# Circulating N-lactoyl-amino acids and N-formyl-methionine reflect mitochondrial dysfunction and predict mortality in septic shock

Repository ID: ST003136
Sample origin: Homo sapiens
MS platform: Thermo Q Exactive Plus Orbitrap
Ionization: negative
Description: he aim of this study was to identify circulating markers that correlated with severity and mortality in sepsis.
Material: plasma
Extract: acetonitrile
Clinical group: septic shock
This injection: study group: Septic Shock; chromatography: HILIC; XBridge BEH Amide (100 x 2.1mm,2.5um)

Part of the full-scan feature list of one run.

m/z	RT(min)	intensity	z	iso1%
375.067	8.06	1.5e5	-	-
391.041	8.06	1.1e5	-	-
397.048	8.06	5.3e4	-	-
359.093	8.06	5.3e4	-	-
467.175	8.06	4.6e4	-	-
419.114	8.06	4.2e4	-	-
171.075	8.06	3.7e4	-	-
278.001	8.06	3.6e4	-	-
178.059	8.06	3.4e4	-	-
353.085	8.06	3.0e4	-	-
235.079	8.06	3.0e4	-	-
479.052	8.06	2.7e4	-	-
231.063	8.06	2.7e4	-	-
317.083	8.06	2.6e4	-	-
211.060	8.06	2.5e4	-	-
293.063	8.08	3.8e5	1	7
271.082	8.08	2.4e5	1	10
305.048	8.08	2.3e5	-	-
195.086	8.08	2.2e5	-	-
195.051	8.08	2.1e5	-	-
369.198	8.08	1.7e5	-	-
337.111	8.08	1.2e5	-	-
413.023	8.08	7.5e4	-	-
327.176	8.08	7.1e4	-	-
347.216	8.08	7.0e4	-	-
174.102	8.08	6.4e4	-	-
156.078	8.08	5.8e4	-	-
309.037	8.08	5.3e4	-	-
489.157	8.08	5.3e4	-	-
216.135	8.08	4.6e4	-	-
451.201	8.08	4.5e4	-	-
285.155	8.08	3.3e4	-	-
487.177	8.08	2.7e4	-	-
193.035	8.08	2.6e4	-	-
198.991	8.08	2.5e4	-	-
333.045	8.08	2.5e4	-	-
311.146	8.08	2.4e4	-	-
251.042	8.10	7.0e4	-	-
146.046	8.10	6.8e4	-	-
445.193	8.10	3.6e4	-	-
145.091	8.12	5.0e4	-	-
189.125	8.12	3.8e4	-	-
221.031	8.12	2.6e4	-	-
369.058	8.12	2.5e4	-	-
299.074	8.14	3.3e4	-	-
154.062	8.16	5.9e5	1	7
341.192	8.16	1.3e5	-	-
107.046	8.16	1.3e5	-	-
313.089	8.16	8.9e4	-	-
241.086	8.16	4.0e4	-	-
397.042	8.16	3.7e4	-	-
461.151	8.16	3.7e4	-	-
423.195	8.16	3.2e4	-	-
203.057	8.16	3.0e4	-	-
127.051	8.16	2.8e4	-	-
349.097	8.16	2.4e4	-	-
159.114	8.18	4.2e5	1	8
182.032	8.18	2.4e5	-	-
185.091	8.18	1.6e5	-	-
72.993	8.18	9.7e4	-	-
325.162	8.18	7.9e4	-	-
122.025	8.18	7.3e4	-	-
331.100	8.18	5.9e4	-	-
118.051	8.18	5.3e4	-	-
243.075	8.18	4.8e4	-	-
331.182	8.18	3.5e4	-	-
294.179	8.18	3.4e4	-	-
215.033	8.18	3.3e4	-	-
361.111	8.18	3.1e4	-	-
363.034	8.18	3.0e4	-	-
283.133	8.18	2.8e4	-	-
230.077	8.18	2.6e4	-	-
192.088	8.18	2.6e4	-	-
265.057	8.20	2.8e5	1	8
131.046	8.20	8.0e4	-	-
146.095	8.20	7.6e4	-	-
104.036	8.20	6.3e4	-	-
247.166	8.20	4.2e4	-	-
115.921	8.20	4.0e4	-	-
281.031	8.20	3.8e4	-	-
183.016	8.20	3.0e4	-	-
131.071	8.20	2.3e4	-	-
267.094	8.22	8.0e4	-	-
309.105	8.22	3.6e4	-	-
333.079	8.22	2.7e4	-	-
145.106	8.22	2.3e4	-	-
91.030	8.24	2.1e5	-	-
227.101	8.24	2.0e5	1	12
313.186	8.24	1.5e5	1	12
299.170	8.24	7.5e4	-	-
229.081	8.24	4.5e4	-	-
333.066	8.24	3.3e4	-	-
369.042	8.24	3.1e4	-	-
197.093	8.24	2.7e4	-	-
433.145	8.24	2.3e4	-	-
347.060	8.26	1.0e5	-	-
139.026	8.26	2.9e4	-	-
429.063	8.26	2.6e4	-	-
385.017	8.28	6.9e4	-	-
451.046	8.28	2.4e4	-	-
358.976	8.28	2.2e4	-	-
161.093	8.31	3.3e4	-	-
95.980	8.33	3.9e4	-	-
467.019	8.37	2.6e4	-	-
234.921	8.37	2.6e4	-	-
96.978	8.37	2.5e4	-	-
176.936	8.39	8.6e4	-	-
198.918	8.39	7.0e4	-	-
190.933	8.41	3.1e4	-	-
116.960	8.45	3.1e4	-	-
342.979	8.49	2.3e4	-	-
242.965	8.51	2.4e4	-	-
313.931	8.54	3.8e4	-	-
191.011	8.58	1.2e5	-	-
215.994	8.60	2.8e4	-	-
396.854	8.60	2.7e4	-	-
200.945	8.60	2.6e4	-	-
254.913	8.62	6.2e4	-	-
302.948	8.62	2.8e4	-	-
260.892	8.62	2.7e4	-	-
358.870	8.62	2.6e4	-	-
191.038	8.62	2.6e4	-	-
125.900	8.62	2.4e4	-	-
91.030	8.70	2.1e5	-	-
343.780	8.70	2.4e4	-	-
190.990	8.70	2.3e4	-	-
298.932	8.75	1.5e5	-	-
191.012	8.75	1.2e5	-	-
191.108	8.75	5.1e4	-	-
317.046	8.75	4.4e4	-	-
344.207	8.75	2.5e4	-	-
294.906	8.77	3.5e4	-	-
91.030	8.79	2.1e5	-	-
320.914	8.79	4.2e4	-	-
190.018	8.83	4.7e4	-	-
191.011	8.85	1.3e5	-	-
190.931	8.90	4.7e4	-	-
103.040	8.92	3.6e5	1	6
293.088	8.92	6.2e4	-	-
103.920	8.92	3.4e4	-	-
345.016	8.92	3.4e4	-	-
88.988	8.94	4.0e5	-	-
485.936	8.94	1.0e5	-	-
561.931	8.94	7.4e4	-	-
583.913	8.94	7.0e4	-	-
196.895	8.96	4.7e4	-	-
590.005	8.96	4.4e4	-	-
226.976	8.96	2.6e4	-	-
539.948	8.96	2.6e4	-	-
344.206	9.00	3.2e4	-	-
523.975	9.00	3.1e4	-	-
236.988	9.00	3.1e4	-	-
508.001	9.02	8.3e4	1	22
688.997	9.02	5.9e4	-	-
567.939	9.02	5.2e4	-	-
343.967	9.02	4.9e4	-	-
427.001	9.02	3.7e4	-	-
344.030	9.02	2.6e4	-	-
291.100	9.02	2.5e4	-	-
194.027	9.02	2.3e4	-	-
160.061	9.02	2.3e4	-	-
191.039	9.04	4.4e4	-	-
541.932	9.04	2.9e4	-	-
300.005	9.06	6.7e4	-	-
465.991	9.08	6.1e4	-	-
479.928	9.08	3.6e4	-	-
240.007	9.08	2.7e4	-	-
463.954	9.11	2.3e5	1	13
112.040	9.11	1.1e5	-	-
86.001	9.11	3.9e4	-	-
605.895	9.11	3.3e4	-	-
483.946	9.11	2.5e4	-	-
581.923	9.11	2.3e4	-	-
625.971	9.11	2.3e4	-	-
372.970	9.13	5.3e4	-	-
288.950	9.13	3.1e4	-	-
477.939	9.13	2.7e4	-	-
191.049	9.13	2.7e4	-	-
248.023	9.13	2.5e4	-	-
710.979	9.15	4.8e4	1	45
247.094	9.17	2.7e4	-	-
461.965	9.19	1.0e5	-	-
190.931	9.19	4.2e4	-	-
116.983	9.19	3.3e4	-	-
294.994	9.21	1.8e5	-	-
343.973	9.21	1.4e5	-	-
273.891	9.21	7.5e4	-	-
343.784	9.21	3.7e4	-	-
351.869	9.21	2.4e4	-	-
172.025	9.21	2.3e4	-	-
73.030	9.23	5.3e5	-	-
191.011	9.23	1.2e5	-	-
191.013	9.23	9.8e4	-	-
504.012	9.23	2.7e4	-	-
501.910	9.23	2.4e4	-	-
240.871	9.23	2.2e4	-	-
190.036	9.25	3.5e5	-	-
425.998	9.25	2.1e5	-	-
177.040	9.25	4.1e4	-	-
344.212	9.25	3.0e4	-	-
88.988	9.27	4.0e5	-	-
103.040	9.27	3.4e5	1	6
200.986	9.27	1.9e5	1	9
293.997	9.27	5.0e4	-	-
808.956	9.27	2.5e4	-	-
543.968	9.30	4.4e4	-	-
91.030	9.32	2.1e5	-	-
344.013	9.32	8.4e4	-	-
315.049	9.32	3.6e4	-	-
344.208	9.34	3.0e4	-	-
198.984	9.36	5.3e4	-	-
255.881	9.49	2.9e4	-	-
139.026	9.59	2.4e4	-	-
182.013	9.68	2.4e4	-	-
91.030	10.02	2.0e5	-	-
238.911	10.05	2.9e4	-	-
190.932	10.07	3.1e4	-	-
278.987	10.07	2.6e4	-	-
316.888	10.11	2.3e4	-	-
260.893	10.22	2.3e4	-	-
78.959	10.28	5.9e5	-	-
340.924	10.28	2.6e4	-	-
345.015	10.31	4.3e4	-	-
278.001	10.31	3.3e4	-	-
91.030	10.33	1.9e5	-	-
278.932	10.33	6.7e4	-	-
172.965	10.33	2.8e4	-	-
334.928	10.35	2.4e4	-	-
172.950	10.37	2.6e4	-	-
282.958	10.39	2.1e5	-	-
410.988	10.44	2.3e4	-	-
344.959	10.52	3.2e4	-	-
380.935	10.61	5.8e4	-	-
364.961	10.65	9.3e4	-	-
328.984	10.67	5.9e4	-	-
78.959	10.70	5.3e5	-	-
263.013	10.78	9.7e4	-	-
342.896	10.80	2.5e4	-	-
247.990	10.83	4.4e4	-	-
98.949	10.89	5.1e4	-	-
402.917	10.91	2.4e4	-	-
78.959	10.94	5.6e5	-	-
172.951	10.96	2.9e4	-	-
446.964	11.07	3.2e4	-	-
276.895	11.09	4.7e4	-	-
360.935	11.13	4.6e4	-	-
173.958	11.24	4.1e5	-	-
342.979	11.24	3.0e4	-	-
191.011	11.26	6.1e4	-	-
122.025	11.26	5.6e4	-	-
118.999	11.26	2.6e4	-	-
305.023	11.28	7.5e4	-	-
175.947	11.28	4.0e4	-	-
387.027	11.28	3.0e4	-	-
256.950	11.33	7.1e4	-	-
103.040	11.37	3.8e5	-	-
122.025	11.37	5.9e4	-	-
191.108	11.39	2.3e4	-	-
396.854	11.48	2.5e4	-	-
191.012	11.52	5.8e4	-	-
246.950	11.54	8.6e4	-	-
312.891	11.63	7.7e4	-	-
176.944	11.63	3.2e4	-	-
348.912	11.63	2.7e4	-	-
223.020	11.65	1.6e5	-	-
330.902	11.65	7.3e4	-	-
252.924	11.67	2.6e5	-	-
74.025	11.67	7.4e4	-	-
174.947	11.70	6.8e5	-	-
122.025	11.70	6.3e4	-	-
190.932	11.70	2.3e4	-	-
78.959	11.85	4.8e5	-	-
174.947	11.87	6.6e5	-	-
191.012	11.96	5.9e4	-	-
172.950	11.96	2.8e4	-	-
254.921	11.96	2.5e4	-	-
96.973	12.00	2.4e4	-	-
234.914	12.07	1.5e5	-	-
172.950	12.11	2.8e4	-	-
191.013	12.17	5.1e4	-	-
253.924	12.22	3.1e4	-	-
92.975	12.24	3.3e4	-	-
191.011	12.26	6.0e4	-	-
174.947	12.44	5.7e5	-	-
172.951	12.54	3.0e4	-	-
191.011	12.65	4.8e4	-	-
284.920	12.65	2.3e4	-	-
173.957	12.72	4.4e5	-	-
172.952	12.96	2.9e4	-	-
172.952	13.33	3.6e4	-	-
191.013	13.35	2.8e4	-	-
255.881	13.49	2.9e4	-	-
173.957	13.51	5.6e5	-	-
191.029	13.51	2.7e4	-	-
118.918	13.64	3.5e4	-	-
174.947	13.66	4.4e5	-	-
273.891	13.66	6.6e4	-	-
191.011	13.70	2.8e4	-	-
236.971	13.81	5.7e4	-	-
350.861	13.81	5.7e4	-	-
172.951	13.90	4.7e4	-	-
173.957	13.95	6.5e5	-	-
156.991	13.95	3.9e5	-	-
174.955	13.99	4.5e5	-	-
234.976	13.99	2.1e5	-	-
344.006	14.05	8.9e4	-	-
366.886	14.05	2.7e4	-	-
236.106	14.10	2.7e4	-	-
178.843	14.10	2.3e4	-	-
298.948	14.10	2.2e4	-	-
293.176	14.12	4.3e5	1	17
467.141	14.12	7.1e4	1	31
141.020	14.14	3.1e4	-	-
365.988	14.14	2.7e4	-	-
122.025	14.16	7.9e4	-	-
185.155	14.16	2.7e4	-	-
265.148	14.21	1.7e5	-	-
297.153	14.21	7.8e4	-	-
325.184	14.23	2.3e5	-	-
311.169	14.23	2.1e5	-	-
227.202	14.23	1.1e5	-	-
241.217	14.23	8.4e4	-	-
246.958	14.23	4.8e4	-	-
271.228	14.23	4.1e4	-	-
299.259	14.23	3.9e4	-	-
297.244	14.23	3.5e4	-	-
120.057	14.25	1.1e5	-	-
339.200	14.25	1.0e5	-	-
281.249	14.25	7.5e4	-	-
269.249	14.25	5.1e4	-	-
169.052	14.25	2.3e4	-	-
91.030	14.27	4.3e5	-	-
352.213	14.27	1.3e5	1	24
130.041	14.27	1.1e5	1	11
144.057	14.27	7.9e4	-	-
132.057	14.27	7.2e4	-	-
235.122	14.27	7.1e4	-	-
116.025	14.27	7.0e4	-	-
117.046	14.27	3.5e4	-	-
181.052	14.27	3.2e4	-	-
221.155	14.27	3.0e4	-	-
195.068	14.27	2.6e4	-	-
133.041	14.27	2.3e4	-	-
168.981	14.29	8.6e4	-	-
142.041	14.29	8.3e4	-	-
156.057	14.29	4.6e4	-	-
292.192	14.29	4.6e4	-	-
168.057	14.29	2.5e4	-	-
272.894	14.29	2.4e4	-	-
220.971	14.32	1.3e5	-	-
136.991	14.32	7.2e4	-	-
222.968	14.32	5.8e4	-	-
172.950	14.32	5.7e4	-	-
245.960	14.32	2.9e4	-	-
227.005	14.34	7.1e5	1	3
167.983	14.34	1.3e5	-	-
191.108	14.34	2.4e4	-	-
208.994	14.36	2.3e4	-	-
244.961	14.38	1.5e5	-	-
285.990	14.38	9.6e4	-	-
335.047	14.38	3.7e4	-	-
306.925	14.38	2.8e4	-	-
304.928	14.40	1.8e5	-	-
391.289	14.40	9.1e4	1	23
228.004	14.40	6.7e4	-	-
329.031	14.40	6.5e4	-	-
313.066	14.40	5.5e4	-	-
226.951	14.40	5.3e4	-	-
229.002	14.40	5.0e4	-	-
330.956	14.40	2.7e4	-	-
305.927	14.42	4.2e4	-	-
352.937	14.42	2.9e4	-	-
172.883	14.42	2.4e4	-	-
150.031	14.42	2.3e4	-	-
328.959	14.45	2.6e4	-	-
246.981	14.47	1.6e5	-	-
293.945	14.47	4.5e4	-	-
164.012	14.47	4.0e4	-	-
344.958	14.47	2.3e4	-	-
181.010	14.49	4.0e5	1	5
328.984	14.49	4.5e4	-	-
330.990	14.49	4.1e4	-	-
294.943	14.49	3.7e4	-	-
351.012	14.49	3.1e4	-	-
292.946	14.51	3.2e5	-	-
233.924	14.51	1.6e5	-	-
155.947	14.51	1.2e5	-	-
233.978	14.51	1.1e5	-	-
172.966	14.51	6.7e4	-	-
196.984	14.51	4.5e4	-	-
189.089	14.51	3.8e4	-	-
358.946	14.51	3.3e4	-	-
302.948	14.51	2.7e4	-	-
174.955	14.53	6.1e5	-	-
336.964	14.53	6.6e4	-	-
172.964	14.53	5.6e4	-	-
147.947	14.53	3.3e4	-	-
262.955	14.55	7.6e4	-	-
172.951	14.55	6.8e4	-	-
123.902	14.55	5.0e4	-	-
